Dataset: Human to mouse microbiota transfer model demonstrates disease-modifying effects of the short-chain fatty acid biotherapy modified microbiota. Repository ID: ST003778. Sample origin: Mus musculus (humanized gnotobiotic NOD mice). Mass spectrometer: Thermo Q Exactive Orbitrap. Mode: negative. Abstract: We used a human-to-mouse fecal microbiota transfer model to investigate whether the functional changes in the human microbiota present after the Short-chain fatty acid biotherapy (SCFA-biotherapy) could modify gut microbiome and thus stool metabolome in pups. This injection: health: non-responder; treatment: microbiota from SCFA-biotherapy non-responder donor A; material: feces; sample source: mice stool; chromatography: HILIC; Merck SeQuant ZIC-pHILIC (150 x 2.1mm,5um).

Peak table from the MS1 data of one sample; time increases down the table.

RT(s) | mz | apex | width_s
655 | 264.0733 | 1.0e6 | 19
655 | 365.0988 | 7.5e5 | 15
655 | 128.0714 | 6.7e5 | 21
655 | 248.1122 | 4.1e5 | 9
655 | 281.0659 | 3.9e5 | 28
655 | 291.1081 | 3.3e5 | 14
655 | 212.0930 | 3.2e5 | 5
656 | 131.0346 | 1.4e6 | 15
656 | 255.1096 | 1.2e6 | 14
656 | 252.0874 | 8.4e5 | 39
656 | 327.1065 | 5.0e5 | 6
656 | 346.1134 | 4.9e5 | 58
656 | 494.1785 | 4.0e5 | 6
656 | 167.0348 | 3.9e5 | 15
656 | 230.0661 | 3.7e5 | 13
656 | 147.0661 | 3.3e5 | 25
657 | 314.0871 | 3.8e5 | 26
657 | 164.0713 | 3.3e5 | 26
658 | 563.1394 | 2.7e6 | 25
658 | 183.0295 | 2.4e6 | 23
658 | 299.1364 | 2.2e6 | 17
658 | 175.0244 | 1.1e6 | 14
658 | 397.1603 | 9.0e5 | 21
658 | 350.0880 | 6.6e5 | 15
658 | 108.0503 | 5.5e5 | 9
658 | 325.1138 | 5.5e5 | 19
658 | 130.0506 | 5.2e5 | 42
658 | 309.1450 | 4.6e5 | 13
658 | 206.0082 | 4.1e5 | 8
658 | 227.0922 | 3.8e5 | 24
658 | 412.1235 | 3.7e5 | 35
658 | 253.1189 | 3.3e5 | 27
658 | 298.0918 | 3.2e5 | 32
658 | 212.9836 | 3.0e5 | 5
658 | 332.0972 | 3.0e5 | 22
658 | 256.0935 | 1.2e6 | 34
658 | 292.0822 | 5.6e5 | 17
658 | 341.0866 | 5.5e5 | 17
658 | 155.0348 | 5.3e5 | 21
658 | 113.0354 | 5.2e5 | 26
